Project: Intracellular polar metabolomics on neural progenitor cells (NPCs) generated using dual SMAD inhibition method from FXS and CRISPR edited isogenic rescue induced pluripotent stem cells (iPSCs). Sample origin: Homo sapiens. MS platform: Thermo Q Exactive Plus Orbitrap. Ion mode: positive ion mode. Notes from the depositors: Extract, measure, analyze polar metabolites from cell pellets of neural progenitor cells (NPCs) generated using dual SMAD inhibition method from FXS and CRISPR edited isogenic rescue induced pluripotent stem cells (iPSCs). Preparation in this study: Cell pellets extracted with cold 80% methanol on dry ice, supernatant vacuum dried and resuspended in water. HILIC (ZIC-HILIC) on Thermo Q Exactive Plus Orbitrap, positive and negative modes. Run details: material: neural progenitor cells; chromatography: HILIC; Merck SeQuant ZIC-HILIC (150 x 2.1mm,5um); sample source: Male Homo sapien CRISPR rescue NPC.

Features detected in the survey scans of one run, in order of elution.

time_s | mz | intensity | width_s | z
128 | 659.739 | 7.7e5 | 21 | -
128 | 86.941 | 7.6e5 | 6 | -
128 | 456.772 | 5.9e5 | 14 | 2
128 | 368.719 | 5.4e5 | 14 | -
128 | 566.011 | 5.3e5 | 17 | -
128 | 689.424 | 4.3e5 | 11 | -
128 | 566.680 | 3.8e5 | 16 | -
128 | 89.442 | 3.7e5 | 6 | -
128 | 370.735 | 3.5e5 | 9 | -
128 | 438.297 | 3.1e5 | 6 | -
128 | 161.096 | 3.1e5 | 17 | -
128 | 161.128 | 2.9e5 | 7 | -
130 | 86.997 | 8.2e5 | 9 | -
130 | 829.518 | 7.7e5 | 10 | -
130 | 785.492 | 7.4e5 | 9 | -
130 | 72.321 | 7.4e5 | 6 | -
130 | 89.387 | 5.9e5 | 6 | -
130 | 873.544 | 5.0e5 | 9 | -
130 | 524.371 | 2.9e5 | 9 | -
130 | 762.967 | 2.7e5 | 13 | -
131 | 551.335 | 8.2e5 | 17 | 3
131 | 660.408 | 7.3e5 | 14 | -
131 | 916.565 | 6.9e5 | 10 | -
131 | 697.440 | 6.6e5 | 10 | -
131 | 89.443 | 6.5e5 | 11 | -
131 | 492.634 | 5.2e5 | 16 | -
131 | 91.833 | 4.9e5 | 10 | -
131 | 91.889 | 4.2e5 | 13 | -
131 | 580.686 | 4.1e5 | 10 | -
131 | 504.319 | 4.0e5 | 9 | 2
131 | 87.052 | 3.9e5 | 10 | -
131 | 548.346 | 3.5e5 | 7 | -
131 | 94.334 | 2.7e5 | 7 | -
132 | 685.908 | 8.0e5 | 17 | -
132 | 751.946 | 6.5e5 | 16 | -
132 | 469.293 | 5.9e5 | 11 | -
132 | 77.269 | 5.8e5 | 14 | -
132 | 79.715 | 5.7e5 | 16 | -
132 | 482.306 | 5.6e5 | 10 | -
132 | 82.161 | 5.5e5 | 14 | -
132 | 84.607 | 4.7e5 | 13 | -
132 | 528.998 | 4.7e5 | 13 | -
132 | 477.959 | 3.9e5 | 17 | -
132 | 478.785 | 3.6e5 | 13 | -
132 | 577.365 | 2.1e5 | 13 | -
134 | 536.661 | 6.4e5 | 21 | -
134 | 566.345 | 6.3e5 | 16 | -
134 | 773.958 | 3.8e5 | 11 | -
134 | 845.413 | 2.8e5 | 20 | -
134 | 757.361 | 2.1e5 | 19 | -
135 | 520.333 | 7.6e5 | 11 | -
135 | 729.931 | 6.3e5 | 16 | 2
135 | 674.748 | 6.2e5 | 21 | -
135 | 74.823 | 5.6e5 | 14 | -
135 | 460.293 | 4.9e5 | 14 | -
135 | 537.329 | 4.5e5 | 17 | -
135 | 916.056 | 4.4e5 | 13 | -
135 | 660.742 | 3.0e5 | 13 | -
135 | 94.279 | 2.9e5 | 7 | -
135 | 801.387 | 2.7e5 | 21 | -
135 | 89.498 | 2.5e5 | 9 | -
137 | 476.306 | 8.2e5 | 10 | -
137 | 707.920 | 7.5e5 | 16 | 2
137 | 468.959 | 7.1e5 | 14 | -
137 | 74.711 | 6.1e5 | 19 | -
137 | 300.289 | 5.7e5 | 19 | -
137 | 752.450 | 5.7e5 | 21 | -
137 | 686.410 | 5.4e5 | 17 | -
137 | 560.328 | 5.3e5 | 13 | 1
137 | 72.377 | 4.9e5 | 9 | -
137 | 850.518 | 4.8e5 | 17 | -
137 | 282.279 | 3.8e5 | 13 | -
137 | 269.100 | 1.8e5 | 129 | -
138 | 509.802 | 8.0e5 | 11 | -
138 | 507.644 | 7.2e5 | 14 | -
138 | 642.383 | 5.8e5 | 20 | 2
138 | 680.419 | 5.0e5 | 13 | -
138 | 72.265 | 5.0e5 | 19 | -
138 | 499.313 | 4.5e5 | 17 | -
138 | 522.654 | 4.5e5 | 14 | -
138 | 708.760 | 4.2e5 | 13 | -
138 | 811.153 | 3.9e5 | 11 | 3
138 | 478.293 | 3.6e5 | 14 | -
138 | 516.300 | 3.3e5 | 9 | -
138 | 974.573 | 2.9e5 | 7 | -
138 | 620.869 | 2.9e5 | 13 | -
140 | 768.470 | 7.9e5 | 10 | 1
140 | 452.277 | 7.5e5 | 14 | -
140 | 796.478 | 6.1e5 | 7 | 3
140 | 783.144 | 5.7e5 | 13 | -
140 | 737.775 | 5.5e5 | 9 | 3
140 | 165.031 | 5.2e5 | 7 | -
140 | 781.802 | 4.6e5 | 13 | 3
140 | 679.075 | 3.7e5 | 9 | 3
140 | 704.886 | 2.7e5 | 16 | -
140 | 930.548 | 1.9e5 | 7 | -
141 | 753.794 | 6.7e5 | 9 | 3
141 | 752.785 | 5.5e5 | 10 | -
141 | 797.820 | 4.4e5 | 19 | 3
141 | 723.100 | 4.4e5 | 9 | 3
141 | 710.437 | 3.8e5 | 11 | -
141 | 430.264 | 3.5e5 | 10 | -
141 | 665.742 | 3.3e5 | 6 | -
141 | 746.567 | 3.0e5 | 10 | -
141 | 327.201 | 3.0e5 | 10 | -
141 | 753.119 | 2.9e5 | 11 | -
141 | 856.855 | 2.1e5 | 9 | -
142 | 739.119 | 8.1e5 | 11 | 1
142 | 709.768 | 5.4e5 | 7 | -
142 | 767.460 | 5.0e5 | 16 | -
142 | 783.814 | 4.1e5 | 13 | -
142 | 812.496 | 4.0e5 | 9 | 3
142 | 739.788 | 3.3e5 | 11 | 3
142 | 754.465 | 3.2e5 | 11 | -
142 | 693.749 | 3.0e5 | 13 | 3
142 | 695.762 | 2.7e5 | 6 | -
142 | 636.377 | 2.5e5 | 10 | -
142 | 84.620 | 2.3e5 | 24 | -
144 | 283.175 | 6.9e5 | 7 | -
144 | 300.201 | 6.0e5 | 7 | -
144 | 768.804 | 5.8e5 | 11 | 3
144 | 695.093 | 4.2e5 | 13 | -
144 | 622.364 | 3.1e5 | 7 | -
144 | 548.327 | 3.0e5 | 9 | -
144 | 591.345 | 3.0e5 | 7 | -
144 | 682.873 | 2.3e5 | 10 | -
144 | 611.359 | 1.9e5 | 11 | -
144 | 638.846 | 1.9e5 | 17 | -
144 | 727.400 | 1.9e5 | 14 | -
144 | 750.542 | 1.8e5 | 17 | -
144 | 81.394 | 1.5e5 | 14 | -
145 | 192.159 | 8.3e5 | 7 | -
145 | 490.285 | 7.7e5 | 6 | -
145 | 534.312 | 4.9e5 | 7 | -
145 | 724.443 | 4.1e5 | 14 | 3
145 | 504.301 | 4.0e5 | 7 | -
145 | 578.339 | 3.8e5 | 7 | -
145 | 460.275 | 3.7e5 | 14 | -
145 | 142.086 | 3.4e5 | 9 | -
145 | 710.103 | 3.2e5 | 14 | -
145 | 680.752 | 2.9e5 | 9 | -
145 | 569.332 | 2.2e5 | 10 | -
145 | 613.358 | 2.2e5 | 9 | -
145 | 196.097 | 1.8e5 | 11 | -
145 | 710.413 | 1.7e5 | 7 | -
145 | 770.568 | 1.4e5 | 11 | -
147 | 446.259 | 6.1e5 | 7 | -
147 | 402.233 | 5.5e5 | 7 | -
147 | 814.686 | 5.3e5 | 49 | -
147 | 732.606 | 4.7e5 | 47 | 1
147 | 416.248 | 3.7e5 | 14 | -
147 | 237.196 | 1.9e5 | 26 | -
147 | 326.378 | 1.9e5 | 11 | -
148 | 302.305 | 6.0e5 | 14 | -
148 | 174.149 | 2.2e5 | 10 | -
148 | 797.962 | 1.5e5 | 7 | -
148 | 522.524 | 1.4e5 | 21 | -
148 | 140.107 | 1.2e5 | 16 | -
150 | 368.229 | 1.4e5 | 20 | -
150 | 728.558 | 1.2e5 | 17 | -
151 | 520.508 | 5.7e5 | 24 | 1
151 | 358.207 | 3.6e5 | 13 | -
151 | 630.618 | 1.9e5 | 23 | 1
152 | 95.061 | 6.7e5 | 49 | -
152 | 186.058 | 3.0e5 | 26 | -
152 | 192.138 | 2.4e5 | 24 | -
152 | 155.118 | 1.3e5 | 27 | -
152 | 204.069 | 1.2e5 | 27 | -
152 | 369.351 | 1.1e5 | 16 | -
154 | 247.166 | 3.9e5 | 27 | -
154 | 212.118 | 2.3e5 | 79 | -
154 | 798.540 | 2.1e5 | 14 | -
154 | 204.138 | 1.4e5 | 24 | -
154 | 227.175 | 1.3e5 | 21 | -
154 | 178.133 | 9.7e4 | 14 | -
154 | 769.557 | 9.2e4 | 9 | -
155 | 548.540 | 2.1e5 | 17 | -
155 | 780.551 | 8.0e4 | 13 | -
157 | 181.026 | 4.8e5 | 10 | -
157 | 222.116 | 1.4e5 | 37 | -
157 | 725.556 | 9.4e4 | 7 | -
158 | 72.081 | 7.3e5 | 33 | -
158 | 213.094 | 6.9e4 | 31 | -
160 | 172.116 | 2.9e5 | 44 | -
160 | 161.165 | 1.7e5 | 72 | -
160 | 116.107 | 8.1e4 | 13 | -
161 | 83.082 | 3.0e5 | 24 | -
161 | 172.097 | 1.7e5 | 19 | -
161 | 754.536 | 7.3e4 | 13 | -
162 | 333.168 | 1.1e5 | 72 | -
164 | 240.268 | 2.8e5 | 23 | -
164 | 138.091 | 1.9e5 | 13 | -
164 | 190.053 | 1.6e5 | 19 | -
164 | 281.116 | 1.5e5 | 36 | -
164 | 477.310 | 1.2e5 | 9 | -
164 | 255.243 | 9.8e4 | 33 | -
164 | 162.058 | 7.5e4 | 11 | -
164 | 186.076 | 5.9e4 | 14 | -
165 | 91.054 | 7.3e5 | 21 | -
165 | 91.052 | 3.0e5 | 33 | -
165 | 215.102 | 1.4e5 | 10 | -
165 | 214.099 | 1.1e5 | 39 | -
165 | 202.107 | 7.8e4 | 13 | -
167 | 151.096 | 7.5e5 | 9 | -
167 | 123.085 | 4.9e5 | 180 | -
167 | 100.076 | 2.1e5 | 85 | -
167 | 313.175 | 8.5e4 | 44 | -
167 | 108.045 | 8.3e4 | 23 | -
167 | 177.095 | 7.6e4 | 39 | -
167 | 119.084 | 6.0e4 | 10 | -
168 | 332.526 | 1.0e5 | 21 | -
168 | 168.123 | 9.4e4 | 13 | -
170 | 310.114 | 1.6e5 | 27 | -
170 | 332.363 | 1.4e5 | 20 | -
170 | 316.189 | 9.7e4 | 19 | -
170 | 126.066 | 9.0e4 | 23 | -
170 | 94.065 | 8.7e4 | 19 | -
171 | 284.331 | 1.0e5 | 27 | -
171 | 106.053 | 7.9e4 | 20 | -
171 | 144.102 | 7.7e4 | 16 | -
172 | 151.096 | 6.9e5 | 11 | -
172 | 433.283 | 1.5e5 | 77 | -
172 | 142.159 | 8.9e4 | 20 | -
172 | 788.670 | 6.2e4 | 9 | -
174 | 235.111 | 1.9e5 | 44 | -
174 | 585.288 | 1.8e5 | 80 | -
174 | 389.257 | 1.7e5 | 93 | -
174 | 134.095 | 1.6e5 | 23 | -
174 | 332.268 | 1.3e5 | 21 | -
174 | 673.340 | 1.0e5 | 60 | -
174 | 156.113 | 8.2e4 | 10 | -
175 | 91.054 | 6.2e5 | 37 | -
175 | 212.237 | 2.0e5 | 23 | -
175 | 192.069 | 2.0e5 | 27 | -
175 | 200.184 | 1.3e5 | 159 | -
175 | 200.092 | 8.2e4 | 26 | -
175 | 123.080 | 7.3e4 | 6 | -
175 | 189.123 | 6.9e4 | 14 | -
177 | 171.185 | 1.1e5 | 33 | -
177 | 87.056 | 6.1e4 | 16 | -
178 | 79.463 | 9.7e4 | 20 | -
180 | 76.074 | 1.2e5 | 24 | -
180 | 250.987 | 9.4e4 | 70 | -
180 | 150.058 | 8.8e4 | 20 | -
180 | 341.180 | 6.9e4 | 32 | -
180 | 300.326 | 6.9e4 | 20 | -
181 | 304.318 | 3.2e5 | 24 | -
181 | 376.357 | 1.4e5 | 30 | -
181 | 304.276 | 1.3e5 | 20 | -
181 | 179.081 | 7.4e4 | 21 | -
181 | 118.091 | 5.7e4 | 19 | -
182 | 304.314 | 2.2e5 | 27 | -
182 | 158.154 | 2.1e5 | 122 | -
182 | 84.509 | 1.2e5 | 16 | -
182 | 193.133 | 1.1e5 | 172 | -
182 | 284.196 | 7.7e4 | 11 | -
184 | 91.029 | 2.1e5 | 149 | -
184 | 302.284 | 1.1e5 | 26 | -
184 | 365.206 | 1.0e5 | 89 | -
184 | 208.154 | 9.4e4 | 23 | -
185 | 318.279 | 1.5e5 | 24 | -
185 | 178.114 | 1.3e5 | 27 | -
185 | 119.085 | 9.4e4 | 40 | -
187 | 161.096 | 1.1e5 | 105 | -
187 | 525.231 | 1.0e5 | 42 | -
187 | 400.243 | 9.3e4 | 55 | -
188 | 124.052 | 1.2e5 | 20 | -
188 | 521.336 | 8.8e4 | 33 | -
188 | 451.193 | 6.9e4 | 22 | -
191 | 159.113 | 2.6e5 | 190 | -
191 | 437.178 | 1.6e5 | 49 | -
191 | 629.314 | 1.4e5 | 60 | -
191 | 355.063 | 1.3e5 | 14 | -
191 | 242.284 | 1.2e5 | 130 | -
191 | 186.222 | 8.1e4 | 29 | -
192 | 72.081 | 6.0e5 | 10 | -
192 | 348.326 | 3.6e5 | 26 | 1
192 | 541.261 | 3.1e5 | 75 | -
192 | 393.152 | 1.7e5 | 65 | -
192 | 481.204 | 1.5e5 | 43 | -
192 | 407.167 | 1.4e5 | 23 | -
192 | 249.144 | 1.1e5 | 67 | -
192 | 565.362 | 7.1e4 | 11 | -
192 | 592.353 | 6.6e4 | 29 | -
194 | 126.055 | 8.2e5 | 9 | -
194 | 150.128 | 9.8e4 | 55 | -
194 | 97.040 | 7.9e4 | 14 | -
194 | 198.124 | 7.4e4 | 36 | -
194 | 549.543 | 5.1e4 | 11 | -
195 | 139.106 | 6.6e4 | 37 | -
195 | 190.097 | 6.3e4 | 11 | -
195 | 200.237 | 4.7e4 | 19 | -
197 | 167.093 | 5.4e5 | 16 | -
197 | 372.222 | 3.2e5 | 110 | -
197 | 314.180 | 3.1e5 | 32 | -
197 | 386.238 | 1.7e5 | 113 | -
197 | 297.154 | 1.6e5 | 33 | -
197 | 284.178 | 1.3e5 | 89 | -
197 | 326.207 | 1.0e5 | 50 | -
197 | 123.051 | 1.0e5 | 13 | -
197 | 122.077 | 7.1e4 | 26 | -
197 | 542.265 | 7.0e4 | 24 | -
197 | 206.102 | 5.8e4 | 20 | -
197 | 119.118 | 5.5e4 | 20 | -
197 | 569.256 | 5.2e4 | 20 | -
198 | 178.114 | 2.1e5 | 24 | -
198 | 298.186 | 2.0e5 | 96 | -
198 | 170.092 | 1.7e5 | 16 | -
198 | 371.227 | 1.3e5 | 106 | -
198 | 118.082 | 7.9e4 | 23 | -
198 | 235.118 | 7.6e4 | 20 | -
198 | 215.139 | 7.2e4 | 26 | -
198 | 178.098 | 6.7e4 | 13 | -
198 | 184.108 | 5.9e4 | 30 | -
200 | 119.049 | 2.1e5 | 40 | -
200 | 188.092 | 1.4e5 | 119 | -
200 | 205.064 | 7.6e4 | 22 | -
200 | 252.109 | 5.8e4 | 11 | -
201 | 148.043 | 7.8e5 | 19 | -
201 | 127.087 | 4.5e5 | 113 | -
201 | 546.487 | 9.8e4 | 55 | -
201 | 193.154 | 5.8e4 | 29 | -
203 | 453.209 | 5.5e5 | 102 | 1
203 | 176.038 | 5.5e5 | 23 | -
203 | 366.160 | 1.4e5 | 80 | -
203 | 170.117 | 8.3e4 | 43 | -
203 | 178.108 | 7.4e4 | 10 | -
203 | 182.048 | 7.3e4 | 22 | -
203 | 240.142 | 6.7e4 | 20 | -
203 | 174.112 | 5.7e4 | 11 | -
203 | 255.243 | 5.7e4 | 17 | -
204 | 130.086 | 3.5e5 | 60 | -
204 | 250.093 | 3.3e5 | 27 | -
204 | 281.295 | 9.9e4 | 22 | -
204 | 168.113 | 7.0e4 | 33 | -
204 | 160.062 | 6.0e4 | 11 | -
204 | 129.055 | 5.8e4 | 9 | -
204 | 275.089 | 5.7e4 | 11 | -
205 | 178.129 | 2.0e5 | 34 | -
205 | 222.043 | 1.8e5 | 17 | -
205 | 255.155 | 7.1e4 | 69 | -
205 | 812.614 | 6.2e4 | 12 | -
205 | 252.048 | 4.8e4 | 20 | -
207 | 96.064 | 7.5e4 | 22 | -
207 | 122.086 | 6.9e4 | 17 | -
208 | 91.055 | 7.1e5 | 47 | -
208 | 175.144 | 1.3e5 | 39 | -
208 | 196.133 | 1.2e5 | 30 | -
208 | 210.196 | 1.1e5 | 100 | -
208 | 498.239 | 9.6e4 | 56 | -
208 | 126.091 | 6.1e4 | 23 | -
208 | 268.089 | 5.6e4 | 16 | -
208 | 143.118 | 5.0e4 | 10 | -
210 | 253.128 | 2.6e5 | 46 | -
210 | 379.136 | 1.8e5 | 103 | -
210 | 368.352 | 1.2e5 | 58 | -
210 | 190.050 | 1.1e5 | 80 | -
210 | 717.366 | 8.1e4 | 49 | -
210 | 177.139 | 7.6e4 | 49 | -
210 | 210.079 | 6.4e4 | 9 | -
210 | 149.082 | 4.8e4 | 20 | -
211 | 150.077 | 1.9e5 | 75 | -
211 | 119.085 | 9.5e4 | 32 | -
211 | 223.165 | 7.5e4 | 16 | -
211 | 147.076 | 6.6e4 | 29 | -
213 | 179.119 | 1.5e5 | 45 | -
213 | 160.076 | 1.2e5 | 59 | -
213 | 203.139 | 1.1e5 | 34 | -
213 | 130.050 | 7.6e4 | 12 | -
213 | 176.875 | 7.2e4 | 20 | -
213 | 73.085 | 6.7e4 | 7 | -
213 | 206.102 | 6.5e4 | 7 | -
213 | 521.336 | 6.4e4 | 14 | -
213 | 120.091 | 5.6e4 | 16 | -
214 | 153.066 | 1.2e5 | 170 | -
214 | 279.159 | 1.2e5 | 117 | -
214 | 118.091 | 7.1e4 | 12 | -
215 | 405.199 | 6.9e4 | 42 | -
215 | 92.058 | 6.7e4 | 16 | -
215 | 279.102 | 5.8e4 | 30 | -
217 | 320.294 | 7.6e5 | 24 | 1
217 | 139.050 | 6.0e5 | 20 | -
217 | 134.081 | 1.9e5 | 49 | -
217 | 178.115 | 1.8e5 | 35 | -
217 | 124.039 | 1.2e5 | 170 | -
217 | 275.089 | 9.0e4 | 47 | -
217 | 206.067 | 5.0e4 | 9 | -
218 | 365.157 | 8.3e5 | 105 | -
218 | 102.128 | 4.9e5 | 123 | -
218 | 146.027 | 4.5e5 | 10 | -
218 | 342.212 | 1.9e5 | 105 | -
218 | 180.129 | 1.9e5 | 55 | -
218 | 270.154 | 9.8e4 | 66 | -
218 | 275.110 | 7.7e4 | 29 | -
218 | 311.170 | 7.7e4 | 32 | -
218 | 451.193 | 7.1e4 | 27 | -
218 | 119.118 | 6.9e4 | 46 | -
218 | 511.215 | 6.8e4 | 32 | -
218 | 244.154 | 6.8e4 | 20 | -
218 | 93.045 | 6.6e4 | 17 | -
